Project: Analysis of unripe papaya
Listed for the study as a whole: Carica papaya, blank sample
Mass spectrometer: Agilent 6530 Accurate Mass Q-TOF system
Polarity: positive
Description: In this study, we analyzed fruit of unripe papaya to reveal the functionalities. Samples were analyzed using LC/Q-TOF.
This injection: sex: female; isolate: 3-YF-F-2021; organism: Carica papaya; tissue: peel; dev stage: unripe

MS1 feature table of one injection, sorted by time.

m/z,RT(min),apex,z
142.054,9.20,1.2e3,-
98.978,9.21,1.5e3,-
172.971,9.21,1.2e3,-
184.984,9.21,1.2e3,-
129.969,9.22,1.2e3,-
140.954,9.22,2.5e3,-
156.971,9.23,1.2e3,-
139.966,9.23,1.8e3,-
176.027,9.23,1.7e3,-
143.959,9.23,1.5e3,-
100.935,9.25,1.3e3,-
142.960,9.26,1.8e3,-
143.958,9.27,1.4e3,-
133.066,9.28,1.5e3,-
191.954,9.29,1.9e3,-
156.969,9.29,1.2e3,-
98.976,9.30,1.5e3,-
159.967,9.32,1.2e3,-
154.967,9.33,1.2e3,-
100.936,9.34,1.3e3,-
204.983,9.37,1.4e3,-
175.019,9.39,1.3e3,-
98.977,9.40,1.5e3,-
186.965,9.40,1.4e3,-
126.966,9.43,1.2e3,-
191.957,9.43,1.3e3,-
70.958,9.43,1.2e3,-
99.927,9.44,1.3e3,-
186.961,9.48,1.6e3,-
159.971,9.48,1.3e3,-
249.994,9.48,2.1e3,-
176.028,9.49,1.3e3,-
131.930,9.50,1.6e3,-
186.967,9.50,1.4e3,-
154.967,9.53,1.4e3,-
142.053,9.54,1.2e3,-
114.982,9.54,2.2e3,-
117.935,9.54,1.9e3,-
116.052,9.54,1.6e3,-
172.971,9.54,1.3e3,-
130.925,9.54,1.3e3,-
139.966,9.55,1.8e3,-
175.017,9.55,1.4e3,-
113.963,9.55,2.2e3,-
959.965,9.55,2.1e3,-
100.933,9.55,1.4e3,-
186.963,9.56,1.4e3,-
111.985,9.57,1.2e3,-
204.983,9.58,1.5e3,-
98.977,9.58,1.4e3,-
176.025,9.60,1.6e3,-
172.971,9.60,1.3e3,-
142.962,9.64,2.3e3,-
77.502,9.65,1.3e3,-
143.959,9.66,1.5e3,-
89.939,9.66,1.3e3,-
131.927,9.66,1.3e3,-
117.935,9.69,1.8e3,-
70.958,9.70,1.3e3,-
130.925,9.72,1.4e3,-
98.976,9.72,1.3e3,-
176.028,9.72,1.7e3,-
191.955,9.72,1.7e3,-
186.963,9.72,1.4e3,-
159.968,9.73,1.5e3,-
99.968,9.73,1.4e3,-
189.968,9.74,1.2e3,-
100.935,9.76,1.3e3,-
139.966,9.77,1.9e3,-
191.953,9.78,1.9e3,-
186.962,9.78,1.4e3,-
140.955,9.78,2.4e3,-
191.957,9.81,1.4e3,-
98.979,9.86,1.3e3,-
175.016,9.86,1.2e3,-
111.983,9.87,1.3e3,-
191.952,9.89,1.5e3,-
139.965,9.90,2.1e3,-
100.936,9.92,1.3e3,-
131.929,9.93,1.6e3,-
959.961,9.95,2.0e3,-
143.961,9.95,1.3e3,-
70.958,9.95,1.2e3,-
172.973,9.96,1.3e3,-
176.026,9.97,1.2e3,-
140.957,9.98,2.1e3,-
131.930,10.00,1.7e3,-
89.939,10.01,1.4e3,-
99.926,10.01,1.2e3,-
116.053,10.02,1.8e3,-
959.958,10.02,1.9e3,-
186.963,10.04,1.6e3,-
159.969,10.04,1.3e3,-
140.956,10.06,3.0e3,-
156.972,10.06,1.3e3,-
204.985,10.08,1.3e3,-
176.027,10.08,1.2e3,-
184.984,10.12,1.4e3,-
100.933,10.13,1.4e3,-
124.962,10.14,1.2e3,-
121.138,10.15,1.7e3,-
100.937,10.15,1.4e3,-
176.029,10.15,1.4e3,-
112.957,10.16,2.0e3,-
139.965,10.16,1.7e3,-
172.974,10.16,1.2e3,-
100.932,10.18,1.3e3,-
133.066,10.18,1.5e3,-
98.978,10.21,1.3e3,-
176.026,10.21,1.4e3,-
694.141,10.23,1.3e3,-
98.973,10.23,1.2e3,-
154.966,10.24,1.4e3,-
204.982,10.24,1.3e3,-
142.961,10.25,1.8e3,-
116.978,10.26,1.2e3,-
143.959,10.26,1.9e3,-
186.967,10.26,1.5e3,-
112.960,10.27,1.3e3,-
131.930,10.28,1.5e3,-
184.985,10.28,1.4e3,-
176.029,10.30,1.3e3,-
158.002,10.30,3.0e3,-
186.959,10.31,1.7e3,-
139.963,10.31,1.6e3,-
100.934,10.32,1.7e3,-
156.973,10.33,1.4e3,-
139.967,10.33,1.6e3,-
186.965,10.36,1.2e3,-
99.967,10.36,1.3e3,-
189.967,10.36,1.2e3,-
130.926,10.37,1.3e3,-
959.966,10.38,1.9e3,-
217.956,10.38,1.3e3,-
204.982,10.39,1.2e3,-
112.957,10.39,1.7e3,-
176.026,10.43,1.3e3,-
100.933,10.44,1.4e3,-
111.984,10.44,1.3e3,-
959.963,10.46,1.9e3,-
139.968,10.48,1.3e3,-
176.027,10.49,1.3e3,-
99.928,10.49,1.2e3,-
204.985,10.49,1.3e3,-
124.962,10.50,1.2e3,-
191.954,10.51,1.9e3,-
131.933,10.54,1.2e3,-
204.983,10.54,1.3e3,-
143.961,10.55,1.4e3,-
98.974,10.55,1.4e3,-
139.970,10.57,1.4e3,-
112.960,10.58,1.3e3,-
142.962,10.59,2.1e3,-
186.962,10.60,1.5e3,-
140.955,10.60,2.5e3,-
159.968,10.62,1.4e3,-
100.936,10.62,1.4e3,-
186.960,10.63,1.5e3,-
154.967,10.65,1.4e3,-
182.985,10.66,2.5e3,-
143.960,10.67,2.0e3,-
139.964,10.70,1.5e3,-
100.934,10.70,1.4e3,-
154.966,10.70,1.2e3,-
98.972,10.71,1.4e3,-
204.983,10.71,1.4e3,-
139.965,10.73,2.2e3,-
130.925,10.75,1.2e3,-
191.954,10.75,1.6e3,-
189.967,10.75,1.3e3,-
159.968,10.76,1.2e3,-
694.139,10.78,1.2e3,-
100.933,10.80,1.3e3,-
140.955,10.82,2.8e3,-
142.052,10.85,1.3e3,-
98.976,10.86,1.4e3,-
172.971,10.86,1.2e3,-
122.053,10.86,2.8e3,-
159.968,10.87,1.3e3,-
176.027,10.87,1.3e3,-
156.969,10.87,1.2e3,-
249.995,10.88,2.9e3,-
96.961,10.88,2.9e3,-
204.984,10.88,1.4e3,-
139.968,10.90,1.5e3,-
111.984,10.92,1.4e3,-
959.965,10.94,2.1e3,-
186.962,10.94,1.6e3,-
112.956,10.94,1.6e3,-
98.981,10.95,1.3e3,-
100.933,10.95,1.2e3,-
116.052,10.96,2.1e3,-
142.964,10.96,1.7e3,-
159.971,10.96,1.3e3,-
143.959,10.96,1.7e3,-
112.957,10.97,1.9e3,-
156.973,10.97,1.2e3,-
959.964,10.97,2.0e3,-
154.967,10.97,1.5e3,-
189.967,10.97,1.4e3,-
199.999,10.98,2.5e3,-
186.962,10.98,1.5e3,-
99.926,10.99,1.5e3,-
204.981,10.99,1.2e3,-
142.962,11.00,1.8e3,-
176.030,11.00,1.5e3,-
159.969,11.00,1.3e3,-
99.968,11.03,1.5e3,-
139.967,11.04,1.9e3,-
121.138,11.04,1.7e3,-
131.930,11.04,1.5e3,-
100.937,11.04,1.5e3,-
191.954,11.04,2.0e3,-
140.955,11.09,2.5e3,-
87.925,11.09,1.9e3,-
186.963,11.09,1.3e3,-
100.934,11.10,1.5e3,-
112.959,11.10,1.4e3,-
98.974,11.11,1.3e3,-
186.965,11.13,1.6e3,-
189.966,11.13,1.2e3,-
122.053,11.14,2.9e3,-
191.957,11.14,1.3e3,-
139.967,11.16,1.5e3,-
142.964,11.17,1.9e3,-
111.984,11.19,1.4e3,-
142.961,11.19,2.1e3,-
130.967,11.20,2.2e3,-
139.964,11.20,1.7e3,-
98.977,11.21,1.2e3,-
143.961,11.21,1.3e3,-
199.998,11.23,2.1e3,-
204.984,11.23,1.3e3,-
176.029,11.23,1.7e3,-
100.934,11.24,1.3e3,-
172.974,11.28,1.2e3,-
100.934,11.28,1.3e3,-
131.929,11.31,1.5e3,-
88.932,11.32,2.4e3,-
99.968,11.32,1.8e3,-
116.053,11.32,1.6e3,-
117.935,11.32,1.9e3,-
98.979,11.32,1.4e3,-
159.970,11.32,1.4e3,-
204.986,11.33,1.3e3,-
959.964,11.33,1.9e3,-
143.959,11.33,1.6e3,-
186.961,11.33,1.4e3,-
130.966,11.33,2.8e3,-
191.956,11.34,1.8e3,-
154.967,11.38,1.3e3,-
176.028,11.38,1.3e3,-
112.956,11.40,1.7e3,-
143.960,11.40,1.6e3,-
186.965,11.41,1.5e3,-
204.983,11.42,1.5e3,-
139.965,11.43,1.7e3,-
111.982,11.43,1.4e3,-
172.973,11.43,1.3e3,-
156.970,11.45,1.4e3,-
237.980,11.45,1.3e3,-
158.000,11.45,3.1e3,-
186.961,11.47,1.6e3,-
112.957,11.47,1.5e3,-
70.958,11.48,1.2e3,-
159.971,11.48,1.2e3,-
139.964,11.49,1.6e3,-
131.929,11.49,1.6e3,-
159.969,11.50,1.5e3,-
142.962,11.50,1.8e3,-
694.140,11.51,1.3e3,-
186.965,11.51,1.3e3,-
199.999,11.53,2.6e3,-
172.972,11.53,1.2e3,-
142.054,11.55,1.2e3,-
87.927,11.56,1.6e3,-
140.955,11.56,2.5e3,-
139.966,11.57,1.8e3,-
172.974,11.58,1.4e3,-
131.930,11.59,1.7e3,-
143.960,11.60,1.5e3,-
130.925,11.60,1.4e3,-
98.969,11.60,1.4e3,-
158.000,11.60,3.0e3,-
186.962,11.61,1.6e3,-
112.957,11.63,1.5e3,-
98.974,11.63,1.3e3,-
176.028,11.64,1.6e3,-
99.926,11.64,1.3e3,-
130.924,11.64,1.3e3,-
142.962,11.65,2.1e3,-
176.024,11.65,1.2e3,-
204.982,11.66,1.2e3,-
114.982,11.67,2.2e3,-
59.050,11.67,1.2e3,-
100.934,11.68,1.4e3,-
159.969,11.68,1.2e3,-
172.973,11.68,1.5e3,-
959.964,11.69,2.1e3,-
189.966,11.69,1.3e3,-
124.963,11.70,1.2e3,-
186.967,11.70,1.3e3,-
204.984,11.71,1.8e3,-
87.925,11.75,1.9e3,-
59.050,11.77,1.3e3,-
142.961,11.77,1.9e3,-
158.000,11.79,2.8e3,-
172.971,11.80,1.4e3,-
199.998,11.81,1.8e3,-
139.967,11.81,1.2e3,-
158.000,11.82,3.0e3,-
191.954,11.82,2.1e3,-
176.027,11.82,1.3e3,-
189.962,11.82,1.2e3,-
130.925,11.83,1.6e3,-
139.965,11.84,1.7e3,-
172.970,11.84,1.2e3,-
186.967,11.85,1.5e3,-
111.984,11.85,1.4e3,-
237.979,11.86,1.3e3,-
217.956,11.87,1.2e3,-
100.932,11.87,1.5e3,-
121.138,11.87,1.8e3,-
114.981,11.88,1.7e3,-
112.957,11.89,1.7e3,-
154.967,11.91,1.5e3,-
157.966,11.92,2.2e3,-
139.966,11.92,1.7e3,-
186.959,11.93,1.4e3,-
142.962,11.96,2.1e3,-
204.983,11.96,1.2e3,-
100.933,11.97,1.6e3,-
172.976,11.98,1.3e3,-
199.999,12.02,1.9e3,-
170.044,12.03,1.7e3,-
172.973,12.03,1.4e3,-
237.976,12.03,1.3e3,-
130.925,12.04,1.6e3,-
331.102,12.04,1.3e3,-
463.975,12.04,1.5e3,-
176.026,12.04,1.3e3,-
383.011,12.04,2.5e3,-
169.050,12.05,3.1e3,-
217.955,12.05,1.2e3,-
134.063,12.06,1.8e3,-
139.970,12.07,1.2e3,-
176.030,12.07,1.4e3,-
189.968,12.07,1.3e3,-
98.978,12.08,1.6e3,-
172.972,12.09,1.2e3,-
384.017,12.09,1.2e3,-
139.964,12.10,1.4e3,-
315.108,12.10,2.1e3,-
191.954,12.11,2.0e3,-
139.970,12.11,1.4e3,-
159.969,12.11,1.3e3,-
331.103,12.13,1.6e3,-
100.933,12.14,1.2e3,-
186.961,12.14,1.4e3,-
505.001,12.15,1.3e3,-
91.054,12.17,1.2e3,-
172.971,12.18,1.3e3,-
139.967,12.19,1.6e3,-
99.926,12.21,1.5e3,-
189.970,12.22,1.3e3,-
463.976,12.22,1.2e3,-
98.975,12.23,1.5e3,-
186.963,12.23,1.4e3,-
139.965,12.24,1.7e3,-
176.028,12.25,1.6e3,-
122.053,12.25,2.5e3,-
154.967,12.29,1.3e3,-
100.933,12.30,1.3e3,-
139.970,12.31,1.4e3,-
186.960,12.31,1.3e3,-
204.983,12.34,1.4e3,-
154.965,12.35,1.2e3,-
694.141,12.36,1.2e3,-
99.926,12.37,1.4e3,-
189.965,12.37,1.4e3,-
233.986,12.38,1.3e3,-
172.972,12.38,1.2e3,-
116.053,12.38,2.3e3,-
130.926,12.38,1.5e3,-
87.925,12.39,2.0e3,-
112.957,12.40,1.4e3,-
139.968,12.40,1.4e3,-
154.968,12.40,1.2e3,-
150.045,12.41,1.3e3,-
176.028,12.41,1.2e3,-
143.959,12.43,1.6e3,-
142.961,12.43,1.8e3,-
199.999,12.44,2.0e3,-
186.965,12.45,1.3e3,-
959.965,12.45,2.0e3,-
100.933,12.45,1.2e3,-
204.982,12.46,1.4e3,-
237.980,12.46,1.4e3,-
99.926,12.47,1.3e3,-
237.980,12.49,1.3e3,-
